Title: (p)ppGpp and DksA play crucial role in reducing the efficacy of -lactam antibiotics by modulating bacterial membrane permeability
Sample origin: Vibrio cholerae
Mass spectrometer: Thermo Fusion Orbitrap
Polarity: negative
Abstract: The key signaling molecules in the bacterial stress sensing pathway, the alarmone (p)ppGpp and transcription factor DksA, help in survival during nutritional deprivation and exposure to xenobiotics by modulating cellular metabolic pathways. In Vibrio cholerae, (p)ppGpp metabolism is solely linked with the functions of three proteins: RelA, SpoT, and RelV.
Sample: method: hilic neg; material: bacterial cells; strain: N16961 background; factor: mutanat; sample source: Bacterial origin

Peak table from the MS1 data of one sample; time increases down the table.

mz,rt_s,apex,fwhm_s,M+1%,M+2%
398.5456,369,9.7e3,7,-,-
242.9913,369,9.2e3,9,-,-
155.0713,369,6.0e3,53,-,-
665.1452,370,5.8e4,7,-,-
618.0858,370,5.7e4,7,-,-
363.6108,370,4.1e4,7,-,-
614.6417,370,3.7e4,7,46,-
497.0915,370,3.2e4,5,-,-
721.1986,370,3.1e4,7,-,-
485.0916,370,2.9e4,9,-,-
398.0534,370,2.4e4,11,-,-
384.1151,370,1.8e4,7,-,-
160.0614,370,1.6e4,9,-,-
354.0617,370,1.5e4,7,-,-
271.0340,370,1.4e4,7,-,-
321.0877,370,1.3e4,11,-,-
425.0704,370,9.4e3,7,-,-
475.0629,372,4.2e4,7,-,-
481.0966,372,4.1e4,9,-,-
588.6560,372,3.9e4,7,-,-
728.2290,372,3.7e4,7,25,-
343.0203,372,2.8e4,11,-,-
603.6611,372,2.7e4,7,-,-
527.1023,372,2.7e4,7,-,-
451.0184,372,2.5e4,9,-,-
588.0754,372,2.5e4,11,-,-
305.0281,372,2.4e4,12,-,-
483.1333,372,2.1e4,9,-,-
453.0156,372,2.0e4,7,-,-
687.1074,372,1.9e4,9,-,-
304.1152,372,1.9e4,9,-,-
329.0306,372,1.3e4,9,-,-
495.0425,372,1.1e4,9,-,-
518.0695,372,1.1e4,9,-,-
303.0125,372,1.1e4,12,-,-
423.1126,372,1.1e4,7,-,-
554.0626,372,1.0e4,9,-,-
273.4962,372,7.6e3,9,-,-
318.5119,374,4.6e4,9,-,-
401.0258,374,2.7e4,12,-,-
